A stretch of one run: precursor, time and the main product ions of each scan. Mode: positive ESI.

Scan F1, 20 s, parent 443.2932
{(434.7588, 999)|(103.0352, 515)|(177.0955, 450)|(147.0551, 273)|(336.0324, 207)|(230.0228, 171)|(147.0847, 137)|(59.0477, 87)|(133.0790, 65)}

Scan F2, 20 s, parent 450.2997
{(415.2316, 999)|(245.1384, 453)|(227.1274, 368)|(397.2231, 267)|(342.0481, 205)|(171.1012, 190)|(179.0389, 167)|(181.0375, 149)|(441.7921, 127)|(433.2512, 115)|(125.0946, 102)|(287.0438, 94)|(289.0451, 79)|(450.3055, 65)|(147.1022, 52)|(433.2025, 49)|(103.0385, 47)|(133.0851, 42)|(433.2223, 32)|(191.1310, 26)|(155.0718, 23)|(97.0997, 21)|(285.0400, 21)|(265.1646, 20)|(97.1073, 18)|(161.0734, 16)|(137.0934, 14)|(59.0541, 14)}

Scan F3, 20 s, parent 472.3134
{(472.3114, 999)|(455.2801, 591)|(463.7950, 151)|(117.0560, 150)|(103.0404, 136)|(89.0602, 71)|(249.1564, 63)|(133.0894, 58)|(147.0653, 36)|(147.1075, 36)|(87.0475, 28)|(59.0519, 23)|(131.0684, 23)|(177.1131, 20)|(117.0970, 11)}

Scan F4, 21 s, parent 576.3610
{(576.3647, 999)|(559.3364, 333)|(263.1655, 116)|(177.1160, 113)|(59.0547, 110)|(175.1002, 71)|(523.2709, 61)|(145.1214, 54)|(381.2491, 52)|(191.0950, 49)|(133.0847, 36)|(541.2988, 31)|(89.0614, 29)|(249.1207, 28)|(59.0730, 27)|(228.0712, 27)|(147.0986, 22)|(103.0424, 14)|(117.0512, 10)|(87.0435, 8)}

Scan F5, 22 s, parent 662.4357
{(662.4365, 999)|(133.0861, 74)|(657.9065, 67)|(656.3962, 50)|(626.3635, 49)|(103.0758, 46)|(235.1157, 40)|(627.3865, 33)|(621.3138, 32)|(613.3084, 32)|(147.1037, 32)|(227.1333, 29)|(161.0820, 25)|(103.0464, 20)|(653.9287, 17)|(59.0522, 15)|(89.0602, 9)|(177.1097, 9)|(103.0404, 7)}

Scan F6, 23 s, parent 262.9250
{(98.9150, 999)|(181.0151, 306)|(202.9601, 299)|(104.9863, 229)|(203.0011, 142)|(112.8890, 122)|(120.9604, 110)|(114.8905, 108)|(82.9383, 98)|(245.0599, 90)|(122.9596, 64)|(202.9773, 61)|(180.9684, 58)|(101.0018, 43)|(96.9142, 42)|(203.0497, 41)|(143.0477, 34)|(222.1177, 21)|(112.9011, 15)}

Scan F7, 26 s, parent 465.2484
{(465.2466, 999)|(300.9474, 357)|(136.9404, 221)|(218.9435, 132)|(284.9724, 107)|(202.9687, 72)|(382.9474, 42)|(120.9663, 16)|(367.0281, 13)|(366.9791, 12)|(383.0095, 8)|(366.9672, 7)|(234.9178, 7)|(448.3085, 7)|(384.9029, 6)|(292.8757, 5)}

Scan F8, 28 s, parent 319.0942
{(319.0963, 999)|(138.9392, 286)|(136.9409, 167)|(220.9435, 118)|(236.9171, 109)|(274.9099, 91)|(94.9305, 91)|(218.9446, 83)|(176.9312, 45)|(221.0365, 36)|(160.8975, 19)|(220.9054, 18)|(122.9240, 16)|(176.8747, 15)|(234.9073, 11)|(258.9893, 8)|(192.9082, 7)}

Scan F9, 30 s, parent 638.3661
{(638.3640, 999)|(425.1380, 240)|(426.1417, 152)|(603.3586, 78)|(410.1679, 32)|(404.2072, 12)}

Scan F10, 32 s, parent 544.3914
{(544.3940, 999)|(527.3718, 145)|(189.1469, 85)|(203.1634, 56)|(535.8731, 53)|(145.1252, 49)|(379.2716, 45)|(438.2093, 41)|(59.0515, 39)|(542.6351, 38)|(349.2535, 37)|(425.7950, 27)|(101.0950, 23)|(191.1281, 23)|(133.0850, 22)|(147.1017, 22)|(277.2122, 22)|(261.2104, 21)|(159.1357, 21)|(239.1537, 20)|(425.1153, 20)|(177.1105, 17)|(175.1378, 17)|(103.0796, 17)|(277.2392, 16)|(271.7031, 16)|(89.0577, 14)|(263.1895, 11)}

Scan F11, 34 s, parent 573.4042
{(573.4120, 999)|(513.1791, 546)|(564.8923, 207)|(538.3416, 140)|(556.4022, 91)|(147.1012, 87)|(133.0844, 82)|(187.1323, 72)|(453.1523, 64)|(145.1218, 56)|(89.0605, 41)|(59.0514, 40)|(565.3884, 39)|(538.3787, 38)|(177.1142, 36)|(453.1858, 35)|(101.0962, 33)|(115.1127, 27)|(511.1379, 25)|(191.1235, 23)|(307.7274, 19)|(259.0642, 18)|(131.1040, 13)|(124.9909, 12)|(116.9634, 12)|(329.7321, 10)|(195.0299, 8)|(103.0765, 6)}

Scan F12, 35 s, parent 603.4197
{(409.1617, 999)|(453.1729, 491)|(147.1051, 89)|(145.1221, 79)|(133.0846, 73)|(217.0981, 64)|(189.1468, 60)|(409.1871, 50)|(203.1614, 47)|(221.1445, 41)|(597.7564, 40)|(159.1420, 38)|(177.1183, 36)|(459.5504, 35)|(235.1550, 33)|(161.1177, 31)|(89.0577, 31)|(87.0488, 31)|(188.1083, 30)|(162.1177, 28)|(103.0772, 28)|(594.9010, 27)|(191.1234, 23)|(101.0944, 16)|(89.0635, 15)|(597.9807, 13)|(586.4100, 13)|(146.1263, 13)}

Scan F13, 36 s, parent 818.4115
{(415.2122, 999)|(432.2386, 436)|(387.1805, 212)|(818.4114, 155)|(404.2075, 112)|(119.0857, 107)|(281.1385, 58)|(135.0799, 26)|(267.1237, 16)|(397.2008, 13)|(105.0709, 13)|(295.1181, 12)}

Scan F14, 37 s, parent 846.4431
{(415.2110, 999)|(432.2375, 403)|(846.4413, 144)|(119.0859, 130)|(281.1390, 96)|(135.0806, 44)|(397.2008, 24)|(295.1179, 23)|(413.8860, 12)}

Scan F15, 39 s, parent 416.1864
{(119.0856, 999)|(120.0889, 571)|(135.0795, 53)|(136.0835, 26)|(91.0548, 25)|(117.0687, 21)|(133.0639, 18)|(282.1374, 17)|(107.0857, 14)|(296.1174, 13)|(118.0742, 13)|(134.0681, 13)|(281.1381, 10)}

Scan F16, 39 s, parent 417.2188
{(417.2181, 999)|(119.0859, 788)|(120.0882, 498)|(121.0922, 166)|(135.0812, 42)|(136.0832, 26)|(91.0552, 25)|(399.1970, 20)|(133.0634, 18)|(69.0356, 16)|(283.1405, 16)|(137.0894, 16)|(296.1282, 11)|(92.0568, 11)|(119.1274, 10)|(116.0575, 10)|(149.0766, 10)|(115.0529, 10)|(107.0865, 9)|(119.0573, 9)|(115.0588, 9)|(400.2580, 9)}

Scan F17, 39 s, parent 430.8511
{(133.0634, 999)|(297.1326, 779)|(414.1942, 502)|(237.0833, 411)|(216.1155, 362)|(195.0379, 230)|(119.0863, 224)|(135.0818, 48)}

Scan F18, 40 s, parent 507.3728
{(498.8516, 999)|(507.3789, 512)|(195.0340, 253)|(278.7021, 181)|(145.1205, 131)|(59.0522, 56)|(89.0615, 34)}

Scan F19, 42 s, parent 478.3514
{(478.3484, 999)|(469.8323, 517)|(461.1852, 478)|(405.1222, 236)|(89.0608, 167)|(443.3300, 96)|(203.1650, 78)|(159.1292, 77)|(437.1933, 71)|(133.0924, 66)|(177.1145, 65)|(145.1214, 57)|(442.2985, 57)|(59.0518, 49)|(461.1641, 49)|(189.1442, 47)|(189.1522, 47)|(277.2032, 45)|(235.1616, 42)|(221.1552, 41)|(349.0534, 38)|(193.1337, 38)|(119.0882, 37)|(323.2064, 37)|(282.1490, 34)|(275.2036, 34)|(267.1970, 33)|(460.8349, 29)}

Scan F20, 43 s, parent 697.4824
{(697.4915, 999)|(453.1665, 157)|(688.9883, 95)|(437.1955, 59)|(415.2236, 57)|(89.0614, 35)|(133.0841, 32)|(416.2092, 32)|(191.1270, 28)|(159.1377, 19)|(203.1800, 18)|(437.1820, 17)|(145.1235, 14)|(637.1614, 14)|(454.1741, 12)|(279.1747, 9)|(245.1773, 9)|(473.2760, 8)|(433.2362, 8)|(416.2223, 8)|(147.1050, 7)|(293.2017, 6)|(203.1702, 5)}

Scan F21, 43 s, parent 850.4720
{(417.2187, 999)|(416.2162, 739)|(418.2203, 706)|(434.2440, 537)|(415.2114, 380)|(435.2467, 353)|(433.2376, 323)|(419.2247, 272)|(432.2390, 177)|(119.0852, 176)|(436.2529, 137)|(833.5862, 116)|(120.0893, 105)|(437.1907, 101)|(281.1399, 74)|(282.1426, 68)|(283.1453, 66)|(203.1632, 53)|(159.1386, 51)|(145.1241, 47)|(438.1981, 42)|(351.2401, 36)}

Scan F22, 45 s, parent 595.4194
{(595.4236, 999)|(535.1594, 848)|(578.1385, 127)|(586.8979, 101)|(586.9235, 52)|(181.1344, 48)|(401.0814, 48)|(453.1662, 41)|(59.0506, 39)|(89.0607, 38)|(219.1593, 36)|(593.5118, 35)|(206.9974, 35)|(159.1343, 30)|(437.1801, 30)|(426.3065, 30)|(145.1241, 29)|(221.1424, 29)|(133.0861, 28)|(297.0408, 25)|(271.7028, 24)|(586.9132, 23)|(147.1016, 23)|(103.0788, 19)|(127.0770, 16)|(279.1898, 16)|(115.1122, 15)|(437.1928, 15)}

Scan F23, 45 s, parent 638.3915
{(638.3882, 999)|(415.2002, 82)|(629.9391, 65)|(432.2380, 60)|(159.1396, 51)|(145.1209, 49)|(195.0396, 48)|(89.0611, 46)|(224.2066, 35)|(103.0846, 29)|(252.1809, 27)|(629.9709, 22)|(87.0440, 22)|(133.0904, 20)|(293.2016, 20)|(285.7101, 20)|(101.0960, 17)|(203.1674, 16)|(437.1889, 12)}

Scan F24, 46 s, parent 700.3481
{(286.1432, 999)|(415.2157, 134)|(201.0556, 79)|(432.2448, 42)|(286.2709, 37)|(454.1742, 27)|(700.3411, 27)|(286.1851, 17)|(432.2286, 16)|(147.1046, 15)|(371.0587, 15)|(291.8486, 13)}

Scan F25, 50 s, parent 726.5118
{(726.5073, 999)|(415.2146, 506)|(312.1577, 353)|(432.2396, 140)|(119.0853, 107)|(227.0725, 67)|(277.2147, 62)|(709.4470, 59)|(691.4655, 50)|(532.3807, 49)|(295.2180, 48)|(203.1683, 45)|(133.0856, 40)|(437.1938, 37)|(135.0804, 35)|(312.2530, 34)|(89.0664, 19)|(281.1396, 18)|(718.0188, 17)|(397.2240, 17)|(87.0481, 16)|(231.2130, 16)|(414.2473, 13)|(177.1069, 11)|(147.1027, 10)|(521.3600, 10)|(117.0886, 9)|(195.0362, 9)}

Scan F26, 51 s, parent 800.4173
{(415.2110, 999)|(369.1830, 547)|(386.2101, 286)|(432.2399, 232)|(800.4138, 147)|(313.1208, 147)|(119.0855, 91)|(281.1382, 76)|(135.0803, 33)|(295.1169, 14)|(783.3813, 13)|(257.0552, 10)|(413.9005, 10)|(387.1945, 10)}

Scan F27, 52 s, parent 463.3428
{(463.3474, 999)|(418.2229, 400)|(454.8352, 316)|(119.0845, 275)|(417.2230, 220)|(120.0903, 185)|(136.0879, 142)|(133.0896, 117)|(87.0811, 101)|(195.0431, 94)|(59.0623, 93)|(203.1566, 58)|(135.0829, 47)|(133.0778, 47)|(263.1900, 44)|(445.3415, 28)|(427.3210, 28)|(101.0958, 27)|(59.0517, 26)|(89.0578, 25)|(237.1647, 21)|(195.0283, 19)|(147.0693, 16)|(107.0903, 14)}

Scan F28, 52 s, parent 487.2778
{(487.2779, 999)|(59.0631, 156)|(485.7192, 36)|(73.0776, 35)|(119.0864, 24)|(203.1638, 16)|(100.1148, 11)}

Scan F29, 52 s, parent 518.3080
{(415.2121, 999)|(119.0873, 479)|(501.2875, 413)|(518.3103, 370)|(135.0819, 158)|(477.1461, 144)|(501.2608, 81)|(281.1275, 66)|(147.0629, 64)|(165.0764, 64)|(295.1213, 45)|(297.1286, 34)|(159.1133, 33)|(133.0686, 33)|(279.1134, 33)|(465.3692, 29)|(421.3625, 27)|(103.0891, 27)|(397.1987, 26)|(91.0560, 13)|(281.1389, 11)}

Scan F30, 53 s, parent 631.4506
{(437.1931, 999)|(631.4559, 939)|(622.9370, 49)|(614.4518, 41)|(159.1400, 25)|(195.0354, 21)|(217.0177, 20)|(203.1657, 20)|(177.1138, 17)|(59.0517, 15)|(89.0613, 14)|(133.0864, 14)|(103.0771, 12)|(145.1235, 11)|(623.4117, 11)|(189.1497, 10)|(349.2551, 10)}

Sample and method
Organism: Homo sapiens
Run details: method: positive mode; treatment: before aromatase inhibitor therapy; material: serum; time: baseline; clinical group: stopped therapy within 6 months due to arthralgia
Project: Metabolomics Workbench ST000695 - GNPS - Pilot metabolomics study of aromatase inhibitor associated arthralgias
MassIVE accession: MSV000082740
